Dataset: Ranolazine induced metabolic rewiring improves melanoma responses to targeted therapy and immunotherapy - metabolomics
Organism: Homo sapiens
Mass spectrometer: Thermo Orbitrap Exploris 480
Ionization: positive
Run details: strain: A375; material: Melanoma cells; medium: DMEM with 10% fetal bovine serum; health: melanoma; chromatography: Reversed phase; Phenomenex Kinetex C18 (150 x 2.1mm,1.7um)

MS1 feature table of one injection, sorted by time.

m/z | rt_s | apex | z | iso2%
130.050 | 40 | 5.0e5 | - | -
134.045 | 40 | 4.8e5 | - | -
120.066 | 40 | 4.0e5 | - | -
150.112 | 40 | 3.1e5 | - | -
210.134 | 40 | 2.9e5 | - | -
358.821 | 40 | 2.8e5 | - | -
249.983 | 40 | 2.4e5 | - | -
496.739 | 40 | 2.2e5 | - | -
378.824 | 40 | 2.0e5 | - | -
164.029 | 40 | 2.0e5 | - | -
329.924 | 40 | 1.7e5 | - | -
297.968 | 40 | 1.5e5 | - | -
274.990 | 40 | 8.9e4 | - | -
393.921 | 40 | 7.2e4 | - | -
451.879 | 40 | 6.2e4 | - | -
333.965 | 40 | 5.1e5 | - | -
311.983 | 40 | 5.1e5 | - | -
203.150 | 40 | 4.1e5 | - | -
170.042 | 40 | 3.3e5 | - | -
290.001 | 40 | 2.6e5 | - | -
113.000 | 40 | 2.4e5 | - | -
163.116 | 40 | 2.3e5 | - | -
102.055 | 40 | 2.3e5 | - | -
391.924 | 40 | 2.1e5 | - | -
453.924 | 40 | 1.6e5 | - | -
431.942 | 40 | 1.6e5 | - | -
522.762 | 40 | 1.3e5 | - | -
331.921 | 40 | 8.9e4 | - | -
241.029 | 40 | 7.7e5 | - | -
121.065 | 40 | 6.6e5 | - | -
205.068 | 40 | 5.5e5 | - | -
298.988 | 40 | 2.8e5 | - | -
336.840 | 40 | 2.1e5 | - | -
323.012 | 40 | 1.8e5 | - | -
360.988 | 40 | 1.8e5 | - | -
299.079 | 40 | 1.2e5 | - | -
356.947 | 40 | 9.8e4 | - | -
640.724 | 40 | 9.2e4 | - | -
560.783 | 40 | 8.7e4 | - | -
145.026 | 40 | 7.6e4 | - | -
212.043 | 40 | 7.3e4 | - | -
120.089 | 40 | 6.5e4 | - | -
87.081 | 41 | 2.6e5 | - | -
84.081 | 41 | 2.5e5 | - | -
146.118 | 41 | 2.0e5 | - | -
498.783 | 41 | 1.8e5 | - | -
101.096 | 41 | 1.5e5 | - | -
298.082 | 41 | 1.5e5 | - | -
281.051 | 41 | 9.6e4 | - | -
114.073 | 41 | 9.5e4 | - | -
129.066 | 41 | 8.0e4 | - | -
332.562 | 41 | 8.5e5 | 2 | -
664.117 | 41 | 3.7e5 | - | -
686.099 | 41 | 2.5e5 | - | -
299.062 | 41 | 2.0e5 | - | -
134.027 | 41 | 5.5e5 | - | -
141.066 | 41 | 9.9e4 | - | -
344.059 | 42 | 7.3e5 | - | -
123.055 | 42 | 5.2e5 | - | -
348.070 | 42 | 3.9e5 | - | -
158.154 | 42 | 2.4e5 | - | -
130.086 | 42 | 1.9e5 | - | -
187.108 | 42 | 1.7e5 | - | -
95.086 | 42 | 1.5e5 | - | -
160.133 | 42 | 1.4e5 | - | -
360.047 | 42 | 2.4e5 | - | -
231.084 | 42 | 1.5e5 | - | -
383.204 | 42 | 9.6e4 | - | -
261.131 | 42 | 5.4e5 | - | -
90.977 | 42 | 5.3e5 | - | -
218.920 | 42 | 3.3e5 | - | -
324.808 | 42 | 3.1e5 | - | -
320.996 | 42 | 2.8e5 | - | -
148.935 | 42 | 2.4e5 | - | -
266.850 | 42 | 2.0e5 | - | -
124.938 | 42 | 1.9e5 | - | -
82.537 | 42 | 1.3e5 | - | -
283.019 | 42 | 1.1e5 | - | -
208.131 | 42 | 1.0e5 | - | -
306.871 | 42 | 9.7e4 | - | -
564.585 | 42 | 9.2e4 | - | -
270.891 | 42 | 8.3e4 | - | -
344.845 | 42 | 4.6e5 | - | -
227.410 | 42 | 2.0e5 | - | -
264.853 | 42 | 1.8e5 | - | -
384.764 | 42 | 1.7e5 | - | -
253.008 | 42 | 1.5e5 | - | -
424.785 | 42 | 1.2e5 | - | -
498.736 | 42 | 1.2e5 | - | -
120.081 | 42 | 1.2e5 | - | -
494.646 | 42 | 1.1e5 | - | -
252.946 | 42 | 1.1e5 | - | -
604.573 | 42 | 9.8e4 | - | -
664.528 | 42 | 9.2e4 | - | -
658.617 | 42 | 8.8e4 | - | -
450.712 | 42 | 7.7e4 | - | -
206.055 | 42 | 6.7e4 | - | -
400.806 | 43 | 6.6e5 | - | -
460.762 | 43 | 4.1e5 | - | -
402.803 | 43 | 4.1e5 | - | -
576.679 | 43 | 3.1e5 | - | -
480.747 | 43 | 2.6e5 | - | -
600.658 | 43 | 1.3e5 | - | -
462.759 | 43 | 1.3e5 | - | -
164.935 | 43 | 1.2e5 | - | -
658.665 | 43 | 9.9e4 | - | -
636.635 | 43 | 9.9e4 | - | -
438.732 | 43 | 8.8e4 | - | -
528.656 | 43 | 8.7e4 | - | -
534.695 | 43 | 8.5e4 | - | -
144.952 | 43 | 8.2e4 | - | -
718.620 | 43 | 8.0e4 | - | -
257.949 | 43 | 7.8e4 | - | -
694.594 | 43 | 7.4e4 | - | -
199.990 | 43 | 7.2e4 | - | -
478.780 | 43 | 6.5e4 | - | -
476.689 | 43 | 6.2e4 | - | -
322.863 | 43 | 4.7e5 | - | -
436.783 | 43 | 3.3e5 | - | -
438.780 | 43 | 3.0e5 | - | -
482.744 | 43 | 2.7e5 | - | -
230.964 | 43 | 2.2e5 | - | -
380.821 | 43 | 1.5e5 | - | -
580.721 | 43 | 1.5e5 | - | -
578.724 | 43 | 1.4e5 | - | -
638.679 | 43 | 1.3e5 | - | -
440.777 | 43 | 1.1e5 | - | -
636.683 | 43 | 1.1e5 | - | -
360.819 | 43 | 1.0e5 | - | -
474.739 | 43 | 1.0e5 | - | -
556.742 | 43 | 9.1e4 | - | -
202.904 | 43 | 9.1e4 | - | -
592.653 | 43 | 8.3e4 | - | -
484.788 | 43 | 8.3e4 | - | -
662.706 | 43 | 8.2e4 | - | -
392.754 | 43 | 7.3e4 | - | -
462.806 | 43 | 3.1e5 | - | -
300.863 | 43 | 1.8e5 | - | -
520.765 | 43 | 1.8e5 | - | -
640.724 | 43 | 1.3e5 | - | -
464.803 | 43 | 1.2e5 | - | -
582.765 | 43 | 1.2e5 | - | -
164.030 | 43 | 6.2e4 | - | -
404.848 | 43 | 6.4e5 | - | -
398.840 | 43 | 1.7e5 | - | -
175.090 | 43 | 1.6e5 | - | -
440.824 | 43 | 1.4e5 | - | -
524.807 | 43 | 1.2e5 | - | -
242.248 | 43 | 1.1e5 | - | -
264.911 | 43 | 7.6e4 | - | -
431.942 | 43 | 6.8e4 | - | -
278.881 | 44 | 4.1e5 | - | -
502.825 | 44 | 3.7e5 | - | -
228.232 | 44 | 3.5e5 | - | -
244.896 | 44 | 1.6e5 | - | -
560.783 | 44 | 1.1e5 | - | -
275.110 | 44 | 7.7e4 | - | -
518.799 | 44 | 6.8e4 | - | -
240.925 | 44 | 7.6e5 | - | -
360.884 | 44 | 3.2e5 | - | -
480.843 | 44 | 2.9e5 | - | -
270.279 | 44 | 1.8e5 | - | -
600.802 | 44 | 1.8e5 | - | -
622.784 | 44 | 1.5e5 | - | -
409.960 | 44 | 7.4e4 | - | -
350.923 | 44 | 7.2e4 | - | -
339.006 | 44 | 6.9e4 | - | -
496.817 | 44 | 5.1e4 | - | -
100.076 | 44 | 5.6e5 | - | -
299.014 | 44 | 5.5e5 | - | -
84.044 | 44 | 2.5e5 | - | -
458.861 | 44 | 2.1e5 | - | -
418.973 | 44 | 1.0e5 | - | -
149.064 | 44 | 9.4e4 | - | -
578.820 | 44 | 8.8e4 | - | -
664.117 | 44 | 5.1e4 | - | -
594.158 | 44 | 4.6e4 | - | -
256.899 | 44 | 3.8e4 | - | -
208.982 | 44 | 2.9e5 | - | -
344.215 | 44 | 2.4e5 | - | -
338.902 | 44 | 1.6e5 | - | -
114.055 | 44 | 1.4e5 | - | -
126.022 | 44 | 5.5e4 | - | -
259.021 | 45 | 7.6e5 | 1 | -
258.110 | 45 | 6.5e5 | 1 | -
144.982 | 45 | 3.7e5 | - | -
100.989 | 45 | 2.2e5 | - | -
157.026 | 45 | 1.7e5 | - | -
277.032 | 45 | 1.6e5 | - | -
145.026 | 45 | 1.2e5 | - | -
450.032 | 45 | 1.0e5 | - | -
150.077 | 45 | 7.0e4 | - | -
267.059 | 45 | 6.8e4 | - | -
212.043 | 45 | 6.2e4 | - | -
325.043 | 45 | 5.3e4 | - | -
372.545 | 45 | 5.0e4 | - | -
139.050 | 45 | 4.9e4 | - | -
309.089 | 45 | 4.9e4 | - | -
417.212 | 45 | 4.3e4 | - | -
132.066 | 45 | 1.9e5 | - | -
146.980 | 45 | 1.8e5 | - | -
144.102 | 45 | 1.7e5 | - | -
608.089 | 45 | 1.6e5 | 1 | -
291.907 | 45 | 1.3e5 | - | -
152.057 | 45 | 9.8e4 | - | -
436.879 | 45 | 7.8e4 | - | -
134.027 | 45 | 7.0e4 | - | -
247.093 | 45 | 6.2e4 | - | -
706.066 | 45 | 6.0e4 | - | -
146.081 | 45 | 5.0e4 | - | -
285.242 | 45 | 4.9e4 | - | -
322.993 | 45 | 2.6e5 | - | -
275.935 | 45 | 1.0e5 | - | -
116.995 | 45 | 7.7e4 | - | -
140.995 | 45 | 5.1e4 | - | -
328.941 | 45 | 5.0e4 | - | -
251.889 | 45 | 4.8e4 | - | -
243.026 | 45 | 3.9e4 | - | -
171.005 | 45 | 3.9e4 | - | -
354.867 | 45 | 3.9e4 | - | -
209.974 | 45 | 3.8e4 | - | -
275.053 | 45 | 3.7e4 | - | -
187.000 | 46 | 6.0e5 | - | -
140.011 | 46 | 3.5e5 | - | -
341.003 | 46 | 2.4e5 | - | -
144.138 | 46 | 2.0e5 | - | -
195.123 | 46 | 1.4e5 | - | -
338.065 | 46 | 8.2e4 | - | -
293.098 | 46 | 5.9e4 | - | -
370.839 | 46 | 5.9e4 | - | -
556.838 | 46 | 5.8e4 | - | -
416.873 | 46 | 5.7e4 | - | -
131.010 | 46 | 5.2e4 | - | -
194.048 | 46 | 5.0e4 | - | -
348.857 | 46 | 4.9e4 | - | -
241.155 | 46 | 4.7e4 | - | -
332.885 | 46 | 4.1e4 | - | -
129.018 | 46 | 4.0e4 | - | -
180.096 | 46 | 1.8e5 | - | -
245.077 | 46 | 1.6e5 | - | -
297.242 | 46 | 1.5e5 | - | -
113.035 | 46 | 1.3e5 | - | -
229.907 | 46 | 1.2e5 | - | -
113.000 | 46 | 1.1e5 | - | -
284.099 | 46 | 1.0e5 | - | -
168.990 | 46 | 8.8e4 | - | -
187.133 | 46 | 8.7e4 | - | -
271.092 | 46 | 7.2e4 | - | -
206.139 | 46 | 6.2e4 | - | -
133.079 | 46 | 6.1e4 | - | -
150.038 | 46 | 5.5e4 | - | -
186.076 | 46 | 4.7e4 | - | -
157.085 | 46 | 4.7e4 | - | -
115.050 | 46 | 4.1e4 | - | -
168.102 | 46 | 3.8e4 | - | -
448.291 | 46 | 3.7e5 | - | -
166.053 | 46 | 3.7e5 | - | -
165.055 | 46 | 1.7e5 | - | -
220.118 | 46 | 1.4e5 | - | -
239.149 | 46 | 1.3e5 | - | -
269.088 | 46 | 1.2e5 | - | -
285.298 | 46 | 8.2e4 | - | -
291.070 | 46 | 7.6e4 | - | -
192.115 | 46 | 6.9e4 | - | -
188.035 | 46 | 6.7e4 | - | -
136.076 | 46 | 6.7e4 | - | -
218.139 | 46 | 6.6e4 | - | -
180.069 | 46 | 5.3e4 | - | -
81.017 | 46 | 4.5e4 | - | -
159.028 | 46 | 3.3e5 | - | -
153.041 | 46 | 1.4e5 | - | -
176.055 | 46 | 9.7e4 | - | -
72.044 | 47 | 4.8e4 | - | -
157.086 | 47 | 4.4e4 | - | -
174.953 | 47 | 1.6e5 | - | -
131.930 | 47 | 9.6e4 | - | -
222.889 | 47 | 8.6e4 | - | -
130.123 | 47 | 5.2e4 | - | -
96.922 | 47 | 4.7e4 | - | -
149.940 | 47 | 4.4e4 | - | -
404.847 | 47 | 4.3e4 | - | -
204.919 | 47 | 3.9e4 | - | -
173.916 | 47 | 3.8e4 | - | -
172.956 | 47 | 4.5e5 | - | -
215.016 | 47 | 2.3e5 | - | -
236.998 | 47 | 1.3e5 | - | -
175.002 | 47 | 5.8e4 | - | -
146.165 | 47 | 5.2e4 | - | -
171.101 | 47 | 4.3e4 | - | -
322.077 | 47 | 3.8e5 | 1 | -
284.295 | 47 | 3.6e5 | - | -
428.037 | 47 | 2.3e5 | - | -
344.059 | 47 | 2.1e5 | - | -
593.158 | 47 | 8.0e4 | - | -
99.013 | 47 | 3.9e4 | - | -
219.174 | 47 | 3.9e4 | - | -
366.041 | 48 | 4.4e4 | - | -
178.099 | 48 | 5.4e5 | - | -
257.267 | 48 | 2.0e5 | - | -
218.984 | 48 | 1.5e5 | - | -
168.983 | 48 | 8.9e4 | - | -
206.131 | 48 | 6.4e4 | - | -
203.007 | 48 | 6.3e4 | - | -
119.001 | 48 | 6.1e4 | - | -
169.006 | 48 | 4.5e4 | - | -
74.060 | 48 | 5.5e5 | - | -
234.957 | 48 | 1.4e5 | - | -
113.071 | 48 | 1.2e5 | - | -
117.102 | 48 | 8.9e4 | - | -
90.008 | 48 | 8.0e4 | - | -
85.076 | 48 | 7.7e4 | - | -
97.534 | 48 | 7.5e4 | - | -
450.019 | 48 | 7.1e4 | - | -
104.071 | 48 | 7.0e4 | - | -
109.522 | 48 | 5.2e4 | - | -
193.930 | 49 | 1.8e5 | - | -
134.039 | 49 | 1.7e5 | - | -
174.957 | 49 | 9.5e4 | - | -
127.979 | 49 | 9.0e4 | - | -
384.967 | 49 | 8.0e4 | - | -
119.528 | 49 | 4.5e4 | - | -
103.019 | 49 | 3.9e4 | - | -
362.985 | 49 | 2.7e5 | - | -
177.958 | 49 | 1.8e5 | - | -
236.957 | 49 | 1.1e5 | - | -
449.294 | 49 | 6.8e4 | - | -
238.952 | 49 | 4.5e4 | - | -
181.979 | 49 | 4.0e4 | - | -
112.018 | 49 | 3.2e5 | - | -
195.968 | 49 | 1.2e5 | - | -
630.071 | 49 | 1.1e5 | - | -
105.520 | 49 | 7.4e4 | - | -
100.014 | 49 | 5.6e4 | - | -
211.941 | 49 | 5.4e4 | - | -
178.991 | 49 | 4.6e4 | - | -
106.520 | 49 | 4.3e4 | - | -
89.008 | 49 | 1.1e5 | - | -
98.014 | 49 | 9.6e4 | - | -
405.009 | 49 | 9.4e4 | - | -
99.014 | 49 | 8.7e4 | - | -
99.512 | 50 | 7.5e5 | - | -
111.020 | 50 | 7.1e5 | - | -
74.096 | 50 | 3.5e5 | - | -
90.507 | 50 | 3.4e5 | - | -
100.510 | 50 | 3.4e5 | - | -
194.115 | 50 | 2.4e5 | - | -
182.029 | 50 | 2.1e5 | - | -
184.986 | 50 | 1.8e5 | - | -
224.948 | 50 | 1.0e5 | - | -
113.528 | 50 | 8.8e4 | - | -
111.522 | 50 | 7.0e4 | - | -
186.981 | 50 | 6.5e4 | - | -
170.982 | 50 | 5.3e4 | - | -
76.076 | 50 | 4.9e4 | - | -
217.191 | 50 | 4.9e4 | - | -
91.505 | 50 | 1.4e5 | - | -
126.972 | 50 | 9.0e4 | - | -
214.004 | 50 | 6.2e4 | - | -
137.988 | 50 | 5.5e4 | - | -
113.017 | 50 | 5.2e4 | - | -
175.942 | 50 | 4.4e4 | - | -
238.928 | 50 | 4.3e4 | - | -
101.509 | 50 | 4.3e4 | - | -
444.032 | 50 | 5.2e4 | - | -
140.996 | 50 | 5.0e4 | - | -
307.083 | 50 | 4.4e4 | - | -
186.993 | 50 | 7.6e4 | - | -
190.987 | 51 | 6.1e4 | - | -
142.966 | 51 | 6.0e4 | - | -
166.053 | 51 | 1.2e5 | - | -
110.522 | 51 | 5.4e4 | - | -
283.227 | 51 | 4.4e4 | - | -
403.218 | 51 | 4.2e4 | - | -
149.003 | 51 | 4.0e4 | - | -
137.046 | 52 | 3.6e5 | - | -
153.041 | 52 | 6.3e4 | - | -
88.023 | 52 | 4.6e4 | - | -
365.194 | 53 | 1.0e5 | - | -
86.097 | 53 | 5.6e5 | 1 | -
171.101 | 53 | 4.7e4 | - | -
91.006 | 54 | 4.2e4 | - | -
331.284 | 55 | 4.2e5 | - | -
227.410 | 55 | 7.4e4 | - | -
110.522 | 55 | 5.1e4 | - | -
159.102 | 55 | 3.9e4 | - | -
268.104 | 55 | 2.8e5 | 1 | -
168.013 | 55 | 1.1e5 | - | -
90.008 | 55 | 1.0e5 | - | -
99.014 | 55 | 9.7e4 | - | -
90.007 | 55 | 4.4e4 | - | -
182.081 | 56 | 5.2e5 | 1 | -
103.050 | 56 | 5.1e4 | - | -
196.008 | 56 | 3.8e4 | - | -
133.050 | 56 | 3.9e4 | - | -
113.547 | 56 | 3.8e4 | - | -
165.055 | 56 | 1.0e5 | - | -
88.023 | 57 | 4.7e4 | - | -
322.077 | 57 | 1.7e5 | - | -
359.316 | 57 | 1.7e5 | - | -
110.522 | 57 | 5.4e4 | - | -
